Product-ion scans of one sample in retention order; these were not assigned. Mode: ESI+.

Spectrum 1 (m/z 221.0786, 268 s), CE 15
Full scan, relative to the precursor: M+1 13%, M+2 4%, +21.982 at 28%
m/z | интенсивность (%)
:--- | :---
107.0832 | 91
126.0492 | 55
133.0422 | 58
134.9784 | 100
138.0236 | 60
140.9248 | 85
140.9845 | 85
145.0319 | 52
181.0122 | 70
182.9992 | 60
191.0720 | 88

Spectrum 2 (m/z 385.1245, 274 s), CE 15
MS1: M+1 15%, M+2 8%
m/z | интенсивность (%)
:--- | :---
112.9736 | 39
119.0860 | 100
133.0486 | 58
133.1034 | 46
137.0970 | 59
139.1119 | 44
149.1318 | 47
155.0013 | 37
156.0144 | 41
165.0937 | 34
171.0678 | 64
175.1450 | 54
178.9652 | 86
188.0108 | 59
188.8369 | 36
191.1414 | 71
206.0835 | 56
207.1002 | 41
209.1190 | 36
210.1182 | 69
228.1125 | 66
233.9618 | 61
294.2523 | 42
304.7965 | 34
306.1030 | 51
324.9865 | 37
376.1129 | 51
381.7361 | 42

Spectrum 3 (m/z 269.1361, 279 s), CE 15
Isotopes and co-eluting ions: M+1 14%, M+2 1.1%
m/z | интенсивность (%)
:--- | :---
109.1000 | 40
112.9179 | 72
119.0750 | 34
130.0533 | 100
130.0648 | 74
134.8981 | 55
140.9151 | 34
142.1234 | 42
149.0933 | 66
156.0802 | 32
161.0925 | 32
167.9196 | 38
168.0943 | 53
168.9191 | 32
182.9371 | 70
185.1191 | 55
188.9843 | 32
196.0894 | 47
209.1026 | 34
211.1466 | 77
225.1611 | 49
244.2640 | 40
254.2019 | 51
259.9901 | 100

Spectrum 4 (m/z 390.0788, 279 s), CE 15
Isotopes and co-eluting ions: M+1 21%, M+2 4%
m/z | интенсивность (%)
:--- | :---
108.0797 | 50
109.0280 | 42
122.0227 | 73
131.0831 | 46
133.1013 | 62
149.0231 | 100
154.9350 | 67
160.0343 | 46
163.0441 | 83
168.0952 | 45
178.1332 | 40
190.0070 | 41
192.9933 | 40
206.8277 | 40
213.0883 | 79
213.1027 | 73
262.8328 | 54
264.8349 | 85
266.1180 | 58
277.9868 | 44
291.8304 | 58
302.1845 | 46
302.2917 | 50
308.8199 | 81
319.2095 | 56
331.1217 | 54
348.1600 | 98
385.6595 | 73

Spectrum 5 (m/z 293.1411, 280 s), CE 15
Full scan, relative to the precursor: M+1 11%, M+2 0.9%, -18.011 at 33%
m/z | интенсивность (%)
:--- | :---
105.0320 | 41
115.0513 | 44
122.9574 | 28
126.9483 | 44
130.0584 | 89
135.0444 | 81
145.1001 | 25
148.9092 | 44
150.9054 | 38
152.0325 | 60
167.1255 | 30
171.8608 | 25
172.0110 | 40
173.1298 | 38
176.9042 | 44
192.8706 | 33
192.9208 | 25
193.9642 | 25
194.9309 | 25
207.0208 | 35
208.0658 | 29
209.1065 | 65
209.8758 | 62
226.8796 | 43
248.1356 | 27
266.2392 | 44
273.9714 | 27
290.2364 | 100

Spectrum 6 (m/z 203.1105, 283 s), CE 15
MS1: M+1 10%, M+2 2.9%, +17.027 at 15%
m/z | интенсивность (%)
:--- | :---
105.0722 | 79
109.0671 | 87
119.0621 | 100
128.0603 | 60
140.0001 | 59
144.0571 | 80
145.1040 | 80
146.0903 | 59
159.0118 | 63

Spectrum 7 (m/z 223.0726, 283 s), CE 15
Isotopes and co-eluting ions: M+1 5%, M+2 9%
m/z | интенсивность (%)
:--- | :---
113.9644 | 53
124.9556 | 59
124.9678 | 53
128.0638 | 87
129.0723 | 64
132.9049 | 36
133.0797 | 32
134.0963 | 100
135.9109 | 51
140.9869 | 40
145.1027 | 34
152.0632 | 70
156.8865 | 32
158.0739 | 57
177.0728 | 60
181.9795 | 79
191.0372 | 30
192.9828 | 32
195.1172 | 49
207.0268 | 32

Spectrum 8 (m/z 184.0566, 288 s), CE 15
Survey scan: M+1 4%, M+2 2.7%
m/z | интенсивность (%)
:--- | :---
116.0583 | 39
128.0651 | 42
129.0688 | 35
138.9636 | 26
141.0706 | 100
142.0737 | 39
145.1052 | 74
153.0432 | 52
155.0873 | 43
156.0905 | 54
168.0804 | 32
168.0884 | 32
172.0856 | 82

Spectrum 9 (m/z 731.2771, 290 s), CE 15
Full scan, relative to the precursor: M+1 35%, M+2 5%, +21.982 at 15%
m/z | интенсивность (%)
:--- | :---
171.8306 | 14
191.0751 | 16
209.0801 | 19
230.1257 | 11
262.7617 | 14
281.1105 | 12
293.1268 | 11
297.1010 | 44
309.1057 | 14
338.8898 | 14
355.1143 | 16
385.1165 | 100
386.1224 | 12
391.1266 | 14
394.6841 | 11
414.4297 | 11
426.4202 | 12
435.9994 | 12
476.2779 | 12
515.3705 | 14
555.2402 | 25
555.2539 | 49
569.2214 | 16
638.0966 | 16
655.9850 | 11
662.2377 | 12
665.2576 | 12
731.2741 | 43

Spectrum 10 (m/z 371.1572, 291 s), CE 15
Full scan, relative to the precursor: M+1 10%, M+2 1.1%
m/z | интенсивность (%)
:--- | :---
110.9762 | 41
114.0574 | 36
128.9893 | 41
132.9937 | 28
134.0725 | 26
137.9844 | 48
142.9657 | 33
156.0925 | 49
163.1478 | 57
171.1131 | 41
173.1331 | 30
193.1199 | 36
193.2197 | 36
194.1199 | 72
195.1250 | 31
203.0168 | 36
206.0833 | 48
216.0366 | 28
231.8187 | 43
234.1002 | 44
234.8638 | 28
263.7404 | 36
267.9917 | 32
270.0860 | 32
288.0037 | 32
292.0921 | 42
313.0124 | 36
371.1555 | 100

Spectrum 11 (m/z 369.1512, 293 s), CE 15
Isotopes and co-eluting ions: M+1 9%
m/z | интенсивность (%)
:--- | :---
111.0675 | 23
114.8541 | 26
118.0470 | 34
135.8522 | 23
139.9920 | 30
155.9940 | 23
156.0591 | 25
181.0598 | 22
183.9937 | 31
185.2053 | 21
193.1219 | 100
221.0789 | 44
238.9420 | 33
240.0681 | 29
251.8285 | 24
259.8188 | 22
272.8133 | 24
280.1812 | 23
289.0878 | 24
296.8370 | 24
299.1838 | 26
323.9608 | 28
329.1181 | 23
341.8714 | 21
346.1494 | 29
351.1327 | 39
366.3591 | 28
369.1483 | 86

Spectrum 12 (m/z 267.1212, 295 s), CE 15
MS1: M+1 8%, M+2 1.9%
m/z | интенсивность (%)
:--- | :---
105.0718 | 41
128.9646 | 78
132.9037 | 59
135.1132 | 39
140.9661 | 33
144.0880 | 48
149.9072 | 37
149.9640 | 50
150.9133 | 54
153.0602 | 43
156.8946 | 70
159.0123 | 41
164.0671 | 33
167.0833 | 33
167.9173 | 76
175.1351 | 57
177.9930 | 48
179.0802 | 33
180.0485 | 57
181.0798 | 41
187.1467 | 52
190.8875 | 80
192.9130 | 52
198.9343 | 39
204.1809 | 35
205.1587 | 33
211.1465 | 37
250.0658 | 100

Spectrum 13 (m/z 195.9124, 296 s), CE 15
m/z | интенсивность (%)
:--- | :---
107.0854 | 45
108.0449 | 45
118.9845 | 69
127.0542 | 100
165.0666 | 64
171.1122 | 91

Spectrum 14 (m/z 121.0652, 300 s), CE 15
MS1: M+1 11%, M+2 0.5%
m/z | интенсивность (%)
:--- | :---
107.7131 | 30
121.0643 | 100

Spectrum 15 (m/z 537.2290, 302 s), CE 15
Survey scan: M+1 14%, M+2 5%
m/z | интенсивность (%)
:--- | :---
187.0748 | 8
225.1642 | 5
287.1973 | 10
314.1050 | 6
318.0958 | 6
323.2942 | 7
329.9750 | 6
341.0515 | 5
342.1625 | 5
343.1866 | 100
344.1931 | 12
360.1112 | 8
361.1919 | 36
361.2026 | 96
362.2019 | 24
362.2075 | 11
363.2524 | 6
376.7690 | 6
385.3482 | 6
387.4548 | 8
414.9474 | 7
430.0901 | 11
469.8751 | 6
473.8723 | 7
486.1638 | 6
504.8446 | 8
524.4171 | 6
530.8693 | 9

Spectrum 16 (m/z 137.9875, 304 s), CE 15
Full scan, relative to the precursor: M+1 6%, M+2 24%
m/z | интенсивность (%)
:--- | :---
115.0557 | 100

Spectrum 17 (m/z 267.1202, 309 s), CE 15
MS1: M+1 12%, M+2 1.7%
m/z | интенсивность (%)
:--- | :---
102.9713 | 14
129.0670 | 16
129.0707 | 22
131.0368 | 26
135.0832 | 12
135.9084 | 19
142.9693 | 23
145.1013 | 31
148.0435 | 15
148.9245 | 12
156.8922 | 18
159.0112 | 17
165.0712 | 18
165.9671 | 16
168.0502 | 15
169.1033 | 13
180.9223 | 14
189.0245 | 16
190.9166 | 16
194.1926 | 21
198.7647 | 17
221.0861 | 19
248.8708 | 22
250.9306 | 14
254.9615 | 21
257.9775 | 19
263.9292 | 13
267.1219 | 100

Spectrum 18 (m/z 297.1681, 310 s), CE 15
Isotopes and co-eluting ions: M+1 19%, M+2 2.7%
m/z | интенсивность (%)
:--- | :---
122.9900 | 100
129.0668 | 55
132.9083 | 45
134.0735 | 29
140.1191 | 40
142.9779 | 31
144.0894 | 29
149.9217 | 34
150.9351 | 35
153.0038 | 51
166.9325 | 59
166.9975 | 29
167.1588 | 29
172.8721 | 43
176.9998 | 54
178.9091 | 45
187.0209 | 40
193.0192 | 85
195.0111 | 37
197.0918 | 31
217.9643 | 48
218.8445 | 29
221.1518 | 46
239.0119 | 40
248.1850 | 46
255.8078 | 43
266.1640 | 39
283.0814 | 40

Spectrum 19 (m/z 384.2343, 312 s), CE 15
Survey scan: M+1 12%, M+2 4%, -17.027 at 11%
m/z | интенсивность (%)
:--- | :---
107.0872 | 36
109.1022 | 56
120.0904 | 30
133.1004 | 56
135.0095 | 36
137.0966 | 41
147.0845 | 47
167.0732 | 30
175.1521 | 36
184.0702 | 42
196.9428 | 34
201.8539 | 36
211.0194 | 41
219.9870 | 94
220.8758 | 50
224.9518 | 44
227.1000 | 34
230.9701 | 38
258.0322 | 34
264.9630 | 58
278.8364 | 44
285.8320 | 38
291.0932 | 50
305.9611 | 45
308.1248 | 45
322.2387 | 45
382.2848 | 38
384.2397 | 100

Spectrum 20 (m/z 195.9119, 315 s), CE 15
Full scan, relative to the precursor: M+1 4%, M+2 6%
m/z | интенсивность (%)
:--- | :---
108.0568 | 38
112.1162 | 60
120.9545 | 40
125.0389 | 36
131.0943 | 40
139.9788 | 36
141.0719 | 38
143.0858 | 100
154.1231 | 45
165.0711 | 36
166.9831 | 38
171.1191 | 52
188.1425 | 98

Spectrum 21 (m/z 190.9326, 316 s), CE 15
m/z | интенсивность (%)
:--- | :---
103.9605 | 21
104.0382 | 23
107.0483 | 62
116.0466 | 38
116.0632 | 42
128.0614 | 21
131.0850 | 100
134.8962 | 29
135.0463 | 23
163.0037 | 64
175.9198 | 27

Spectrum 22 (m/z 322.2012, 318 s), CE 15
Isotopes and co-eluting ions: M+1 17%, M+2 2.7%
m/z | интенсивность (%)
:--- | :---
102.0919 | 44
105.0319 | 27
114.1286 | 38
123.0445 | 33
129.0686 | 46
133.1073 | 57
145.1127 | 52
147.1152 | 25
150.9961 | 44
166.0822 | 23
173.0049 | 36
174.8750 | 23
176.8575 | 54
180.0074 | 54
184.0974 | 30
191.9185 | 31
207.8788 | 100
215.8663 | 80
220.8348 | 26
227.8786 | 26
237.7483 | 31
253.8413 | 25
257.8265 | 31
260.8945 | 56
264.8257 | 23
265.8769 | 26
291.8429 | 34
315.1076 | 28

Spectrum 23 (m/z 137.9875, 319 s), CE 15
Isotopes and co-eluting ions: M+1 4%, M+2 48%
m/z | интенсивность (%)
:--- | :---
119.6995 | 100

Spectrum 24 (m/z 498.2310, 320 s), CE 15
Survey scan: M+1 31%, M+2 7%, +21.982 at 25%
m/z | интенсивность (%)
:--- | :---
102.0899 | 10
102.0933 | 7
123.0444 | 18
135.9337 | 5
147.0837 | 5
152.0617 | 4
177.9678 | 4
188.1600 | 6
227.1821 | 7
254.8436 | 5
255.2073 | 8
267.0657 | 4
292.0605 | 5
304.1873 | 21
305.1815 | 4
308.0862 | 6
321.2045 | 6
321.8195 | 6
322.2005 | 100
323.1724 | 5
323.1836 | 4
323.2055 | 30
374.1768 | 5
379.8004 | 5
393.8807 | 4
418.1516 | 7
418.7532 | 4
441.7586 | 6

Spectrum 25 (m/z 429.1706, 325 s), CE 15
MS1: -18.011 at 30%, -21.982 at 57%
m/z | интенсивность (%)
:--- | :---
121.0283 | 8
166.0892 | 14
167.1091 | 8
170.9649 | 8
175.0253 | 12
187.0382 | 16
219.1793 | 7
235.1303 | 12
239.0158 | 13
239.0508 | 12
253.1412 | 100
253.1968 | 16
253.8297 | 9
254.1483 | 20
255.1333 | 9
255.1580 | 9
257.1498 | 13
258.1284 | 7
289.8557 | 8
302.9461 | 7
306.7936 | 7
313.0041 | 12
317.8566 | 11
340.8013 | 8
349.1620 | 11
351.0102 | 8
363.1066 | 7
411.1333 | 11

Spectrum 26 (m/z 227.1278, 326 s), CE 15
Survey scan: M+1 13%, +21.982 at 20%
m/z | интенсивность (%)
:--- | :---
101.9658 | 55
103.0221 | 52
117.9354 | 29
128.0627 | 30
137.8310 | 52
145.0128 | 34
148.9113 | 34
149.0957 | 54
149.9071 | 57
151.9043 | 32
153.0716 | 57
154.0982 | 29
157.0990 | 39
157.8158 | 55
164.0003 | 43
168.9264 | 41
171.1808 | 37
172.9373 | 70
176.9853 | 100
192.0495 | 54
200.0283 | 36
209.7598 | 30
218.9789 | 34
219.0927 | 34
220.8295 | 55
220.9794 | 66
221.8602 | 79
223.0199 | 52

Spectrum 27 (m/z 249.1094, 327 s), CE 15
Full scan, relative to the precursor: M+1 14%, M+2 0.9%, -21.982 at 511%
m/z | интенсивность (%)
:--- | :---
107.0879 | 12
117.0711 | 4
129.0712 | 7
130.0790 | 6
132.9051 | 29
134.9949 | 10
137.0231 | 4
138.0107 | 5
149.0900 | 5
149.9077 | 100
150.9082 | 9
150.9140 | 34
159.1030 | 4
167.9168 | 18
169.9192 | 7
177.0318 | 9
185.0993 | 4
185.9213 | 4
191.9339 | 5
193.9302 | 6
203.1014 | 5
205.0975 | 7
208.9703 | 6
233.1470 | 4

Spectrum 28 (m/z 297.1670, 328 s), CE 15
m/z | интенсивность (%)
:--- | :---
105.0676 | 25
115.0562 | 57
119.0130 | 27
131.0503 | 33
132.9037 | 45
133.0665 | 34
133.9154 | 46
135.9791 | 33
142.9058 | 41
145.0657 | 40
149.0275 | 54
149.0389 | 43
150.9369 | 49
156.9075 | 30
169.9164 | 41
192.9099 | 25
196.0714 | 24
203.0830 | 38
208.0825 | 36
210.8829 | 33
215.0395 | 34
220.0739 | 34
249.0851 | 35
251.0376 | 26
255.1127 | 60
257.2086 | 27
259.0584 | 100
264.1052 | 31

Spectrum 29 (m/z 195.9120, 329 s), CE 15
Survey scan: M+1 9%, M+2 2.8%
m/z | интенсивность (%)
:--- | :---
101.0525 | 35
113.9626 | 33
115.9266 | 76
115.9614 | 33
117.9392 | 63
118.9191 | 59
138.1058 | 100
138.9198 | 39
140.9583 | 67
151.0477 | 45
152.0645 | 59
165.0684 | 56
166.0780 | 72
168.1395 | 33
186.0383 | 41

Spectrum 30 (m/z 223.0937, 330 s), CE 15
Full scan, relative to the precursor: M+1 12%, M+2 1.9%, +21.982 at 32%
m/z | интенсивность (%)
:--- | :---
105.0688 | 36
116.9084 | 38
121.9632 | 49
132.0857 | 69
132.9062 | 59
133.9098 | 100
135.9032 | 51
141.0703 | 49
141.1355 | 51
144.1091 | 56
145.0644 | 48
147.9123 | 38
149.9030 | 71
149.9080 | 69
151.0728 | 72
159.0903 | 97
160.0804 | 72
165.0740 | 72
170.0361 | 54
174.8773 | 38
174.9010 | 53
183.9978 | 49
208.2611 | 54

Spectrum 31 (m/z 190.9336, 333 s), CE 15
m/z | интенсивность (%)
:--- | :---
107.0462 | 63
107.0506 | 100
109.0677 | 42
133.8963 | 27
138.0637 | 31
139.8707 | 43
152.0540 | 29
165.0667 | 27
169.8736 | 53
173.0963 | 36
175.1130 | 47
178.0077 | 43
188.0537 | 25
189.0701 | 58

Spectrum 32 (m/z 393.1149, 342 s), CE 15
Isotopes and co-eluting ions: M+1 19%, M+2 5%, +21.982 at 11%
m/z | интенсивность (%)
:--- | :---
123.0520 | 60
133.1050 | 65
146.8919 | 83
167.9123 | 87
168.0819 | 72
170.0619 | 62
171.0395 | 57
208.0470 | 93
215.2409 | 85
217.0821 | 65
218.0920 | 57
240.1922 | 82
242.2617 | 100
246.0078 | 67
246.0768 | 87
260.9283 | 57
282.2452 | 62
297.0977 | 67
310.9206 | 58
312.1161 | 65
313.8287 | 65
317.7841 | 71
334.8570 | 92
336.9821 | 62
345.9380 | 77
378.3190 | 65
379.2333 | 65
384.1711 | 83

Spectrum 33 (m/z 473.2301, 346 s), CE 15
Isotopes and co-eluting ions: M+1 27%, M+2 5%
m/z | интенсивность (%)
:--- | :---
124.0235 | 7
126.0696 | 5
144.1030 | 10
144.9842 | 5
157.1862 | 28
167.1078 | 14
183.0716 | 5
201.1519 | 6
211.0990 | 5
231.0257 | 5
236.7629 | 5
242.1363 | 10
251.1207 | 7
251.1287 | 41
252.1332 | 5
261.1269 | 5
283.1486 | 5
298.1353 | 6
298.1443 | 9
300.0874 | 7
338.0302 | 6
339.0170 | 6
387.1297 | 6
421.3361 | 7
422.0207 | 5
449.2153 | 6
467.4213 | 6
473.2313 | 100

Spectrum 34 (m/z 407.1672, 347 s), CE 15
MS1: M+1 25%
m/z | интенсивность (%)
:--- | :---
120.0822 | 48
129.0634 | 29
132.1312 | 33
133.1032 | 29
145.1042 | 61
147.0451 | 39
166.0097 | 36
166.1183 | 30
171.1237 | 30
192.9375 | 30
198.0128 | 34
208.0425 | 33
208.0820 | 42
209.8656 | 34
225.1008 | 82
231.1350 | 100
233.1417 | 31
233.1486 | 58
234.1567 | 73
235.1319 | 57
236.0470 | 40
241.9624 | 34
247.0556 | 37
278.8004 | 57
307.7901 | 47
317.1061 | 36
365.1932 | 30
374.2306 | 33

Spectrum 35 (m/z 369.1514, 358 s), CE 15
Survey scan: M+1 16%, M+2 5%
m/z | интенсивность (%)
:--- | :---
107.0846 | 36
116.9298 | 28
117.0692 | 26
121.1019 | 30
138.9856 | 23
149.0977 | 26
160.9776 | 21
171.1180 | 24
176.0244 | 35
191.8437 | 28
192.1133 | 21
193.1161 | 53
193.1220 | 35
195.0656 | 27
203.0002 | 22
227.1436 | 28
228.0695 | 21
246.0318 | 22
249.0440 | 22
282.2482 | 26
294.2096 | 26
295.2051 | 33
302.2504 | 22
329.0630 | 20
330.0408 | 26
330.2850 | 24
351.0826 | 21
369.1487 | 100

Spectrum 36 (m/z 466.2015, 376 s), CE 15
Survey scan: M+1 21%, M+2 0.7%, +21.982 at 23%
m/z | интенсивность (%)
:--- | :---
103.0540 | 6
115.0536 | 9
131.0488 | 4
137.0629 | 8
138.0634 | 22
143.0503 | 12
144.0528 | 4
144.0606 | 4
147.0808 | 5
160.0537 | 6
161.0581 | 5
176.0795 | 8
200.0299 | 4
203.0699 | 94
204.0734 | 100
205.0759 | 29
209.0810 | 6
217.1247 | 4
288.1580 | 54
289.1635 | 91
290.1640 | 8
290.1722 | 12
291.1560 | 10
291.1745 | 5
293.1740 | 15
297.1404 | 6
317.8177 | 5
344.1771 | 4

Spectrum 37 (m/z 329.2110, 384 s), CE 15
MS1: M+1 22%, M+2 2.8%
m/z | интенсивность (%)
:--- | :---
105.0693 | 100
107.0845 | 54
108.0139 | 59
129.0717 | 47
131.0848 | 66
138.9836 | 66
141.0729 | 49
145.0671 | 47
145.1075 | 54
149.1379 | 79
154.0819 | 47
171.0876 | 43
173.0995 | 43
175.1082 | 50
183.1183 | 78
187.1461 | 54
193.1015 | 92
195.1178 | 91
201.1271 | 50
205.0517 | 71
226.0284 | 47
232.0990 | 59
233.1442 | 49
242.1188 | 49
271.1029 | 63
273.1073 | 45
314.2190 | 48
329.2074 | 84

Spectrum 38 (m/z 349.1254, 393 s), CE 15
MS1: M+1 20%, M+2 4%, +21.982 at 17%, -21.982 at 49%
m/z | интенсивность (%)
:--- | :---
108.0703 | 43
117.0690 | 65
119.0862 | 73
123.0461 | 86
129.0708 | 74
135.0837 | 72
141.0701 | 53
145.1040 | 74
154.0710 | 40
157.0657 | 39
157.0973 | 46
157.1028 | 62
159.1184 | 87
171.9969 | 40
181.0438 | 47
187.1503 | 40
195.1172 | 51
197.0801 | 61
197.0944 | 44
213.1624 | 42
221.1392 | 96
239.1397 | 54
267.2160 | 55
286.1614 | 49
291.1627 | 43
295.7340 | 41
308.1764 | 75
313.2140 | 100

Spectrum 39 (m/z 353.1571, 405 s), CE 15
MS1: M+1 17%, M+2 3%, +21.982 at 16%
m/z | интенсивность (%)
:--- | :---
105.0700 | 68
110.0590 | 56
112.9539 | 38
115.0548 | 77
117.0699 | 84
120.0887 | 45
123.1177 | 62
130.0816 | 48
131.0855 | 100
133.1039 | 91
134.1054 | 55
135.1176 | 64
144.1032 | 83
147.1198 | 37
157.1048 | 59
159.1177 | 85
161.9337 | 56
167.0854 | 40
169.1014 | 51
173.1339 | 88
185.1326 | 92
222.9869 | 56
239.1828 | 57
240.1809 | 84
271.0705 | 37
274.1414 | 47
274.1487 | 39
337.2514 | 67

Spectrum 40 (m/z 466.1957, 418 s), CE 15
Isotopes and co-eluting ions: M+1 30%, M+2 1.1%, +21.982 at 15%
m/z | интенсивность (%)
:--- | :---
105.0696 | 17
128.0648 | 9
145.1000 | 7
159.1197 | 8
177.1629 | 8
179.0910 | 10
192.9344 | 9
198.1389 | 11
211.1143 | 8
214.9818 | 8
247.1130 | 12
253.1561 | 10
264.1507 | 10
271.1083 | 15
289.1628 | 8
289.1747 | 8
289.8067 | 12
291.1206 | 100
291.1919 | 11
292.1263 | 17
292.1929 | 8
293.2115 | 8
302.1808 | 10
310.1939 | 10
415.2956 | 9
420.2464 | 18
427.2416 | 14
428.2476 | 11

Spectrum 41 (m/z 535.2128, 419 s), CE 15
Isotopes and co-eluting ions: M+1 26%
m/z | интенсивность (%)
:--- | :---
359.2558 | 100
360.2588 | 19
361.2333 | 2
361.2575 | 3
361.2651 | 2

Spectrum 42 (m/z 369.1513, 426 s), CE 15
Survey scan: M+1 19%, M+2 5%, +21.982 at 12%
m/z | интенсивность (%)
:--- | :---
105.0707 | 65
111.0822 | 49
117.0718 | 80
118.0732 | 57
119.0846 | 48
122.0966 | 57
132.0822 | 40
135.0422 | 40
135.1192 | 53
138.0673 | 48
145.1036 | 42
147.1171 | 42
155.0911 | 51
156.1256 | 45
159.1158 | 84
164.1180 | 43
195.0925 | 38
196.9195 | 38
211.0099 | 60
223.1508 | 100
225.1688 | 40
257.1134 | 65
260.0901 | 40
274.1232 | 55
287.0789 | 80
312.1664 | 38
319.2460 | 67
335.2239 | 42

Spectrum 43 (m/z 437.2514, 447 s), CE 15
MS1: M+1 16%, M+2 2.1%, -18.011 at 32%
m/z | интенсивность (%)
:--- | :---
117.0356 | 55
119.0874 | 100
133.1025 | 49
133.8258 | 44
145.1012 | 40
158.0710 | 42
169.1005 | 98
169.9464 | 76
194.1276 | 49
199.0043 | 53
203.0220 | 42
210.9327 | 38
214.9874 | 80
216.1062 | 45
222.0894 | 36
225.0272 | 36
244.0891 | 51
256.8470 | 40
269.8052 | 38
279.9114 | 56
314.1213 | 51
321.2532 | 38
333.7934 | 53
347.2513 | 64
373.1970 | 60
375.2347 | 36
380.2547 | 42
405.2881 | 36

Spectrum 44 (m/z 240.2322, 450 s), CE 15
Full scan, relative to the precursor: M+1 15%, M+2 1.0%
m/z | интенсивность (%)
:--- | :---
109.0651 | 44
127.0533 | 63
127.0615 | 31
129.0688 | 46
131.0855 | 54
133.0319 | 61
137.0958 | 31
152.9888 | 33
165.0713 | 33
171.1154 | 52
173.1366 | 80
176.9822 | 52
193.1621 | 44
194.0972 | 33
201.1644 | 65
229.1631 | 41
240.2294 | 100

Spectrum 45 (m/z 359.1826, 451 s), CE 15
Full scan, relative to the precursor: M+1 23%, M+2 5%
m/z | интенсивность (%)
:--- | :---
103.0538 | 49
105.0677 | 41
119.0846 | 57
137.0957 | 80
159.0845 | 49
161.0970 | 49
165.0674 | 73
173.1328 | 71
175.0804 | 47
175.1487 | 39
194.0378 | 47
197.0451 | 49
200.1081 | 53
209.1506 | 39
211.1474 | 65
212.2379 | 41
213.1603 | 43
217.1212 | 78
226.1387 | 39
226.2182 | 39
229.1442 | 49
234.0289 | 51
279.8300 | 55
299.1742 | 47
315.1858 | 39
326.0358 | 39
341.1703 | 39
359.1809 | 100

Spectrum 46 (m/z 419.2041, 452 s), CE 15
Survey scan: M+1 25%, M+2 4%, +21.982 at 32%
m/z | интенсивность (%)
:--- | :---
105.0722 | 96
107.0847 | 66
130.0670 | 65
131.0854 | 60
143.0855 | 53
156.9647 | 57
167.0835 | 96
199.0228 | 59
217.0308 | 93
219.9647 | 76
237.9755 | 69
239.8626 | 59
244.8880 | 60
244.9496 | 100
250.7347 | 51
267.0517 | 65
271.7832 | 60
307.9638 | 57
325.2733 | 76
327.1625 | 54
366.7218 | 51
373.7883 | 56
377.9278 | 51
386.9221 | 81
393.3722 | 54
396.8335 | 68
402.4923 | 68
409.9208 | 51

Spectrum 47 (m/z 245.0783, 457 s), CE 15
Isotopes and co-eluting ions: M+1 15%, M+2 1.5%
m/z | интенсивность (%)
:--- | :---
106.0644 | 35
106.0746 | 28
108.0816 | 61
109.1020 | 28
124.0873 | 37
128.9124 | 33
132.0781 | 48
133.1011 | 44
148.9091 | 50
159.1175 | 59
163.0417 | 42
174.1035 | 35
187.1484 | 100
188.0800 | 37
190.9963 | 48
199.1461 | 35
212.1115 | 26
227.0868 | 56
233.9592 | 83

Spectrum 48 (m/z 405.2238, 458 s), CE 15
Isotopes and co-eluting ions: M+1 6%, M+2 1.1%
m/z | интенсивность (%)
:--- | :---
140.0677 | 4
165.1321 | 10
167.9937 | 6
174.0119 | 12
181.1901 | 4
184.8878 | 4
185.0925 | 6
185.8645 | 6
186.0173 | 15
189.0271 | 10
203.1800 | 5
213.1264 | 22
216.8049 | 4
230.9725 | 13
242.1005 | 6
249.1859 | 5
257.1902 | 5
326.0920 | 10
334.2225 | 6
340.8821 | 5
342.2446 | 7
347.2182 | 6
349.1808 | 6
364.9953 | 6
366.8174 | 4
385.0157 | 6
387.2174 | 22
405.2253 | 100

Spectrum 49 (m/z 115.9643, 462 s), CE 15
m/z | интенсивность (%)
:--- | :---
115.0552 | 100

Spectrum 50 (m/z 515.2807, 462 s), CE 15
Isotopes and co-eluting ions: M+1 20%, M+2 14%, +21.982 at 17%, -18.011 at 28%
m/z | интенсивность (%)
:--- | :---
117.0716 | 23
133.9946 | 44
185.8752 | 23
217.2002 | 27
237.1621 | 32
241.8909 | 55
245.0455 | 26
255.9259 | 33
290.9114 | 27
339.1922 | 53
339.2022 | 71
339.2466 | 100
339.2536 | 46
340.2588 | 48
342.2010 | 62
342.2310 | 26
375.4628 | 39
381.0381 | 39
384.0022 | 31
391.0450 | 32
393.7844 | 48
397.2040 | 46
412.0027 | 23
447.1540 | 36
451.9662 | 27
459.2477 | 23
468.5176 | 31
515.2789 | 28

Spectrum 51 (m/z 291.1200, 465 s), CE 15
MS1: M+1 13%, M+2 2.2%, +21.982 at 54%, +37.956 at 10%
m/z | интенсивность (%)
:--- | :---
105.0721 | 22
108.0431 | 100
121.0643 | 18
122.0732 | 18
124.0902 | 30
127.0378 | 28
129.0736 | 19
131.0910 | 53
134.1067 | 54
136.0969 | 27
145.0670 | 47
153.0687 | 64
172.9950 | 52
174.0959 | 19
174.1020 | 41
190.9373 | 17
191.1192 | 83
199.0334 | 17
203.0348 | 57
208.1390 | 18
209.0114 | 37
209.2580 | 37
213.1148 | 18
251.0537 | 27
251.1711 | 19

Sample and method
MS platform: Waters SYNAPT G2-S
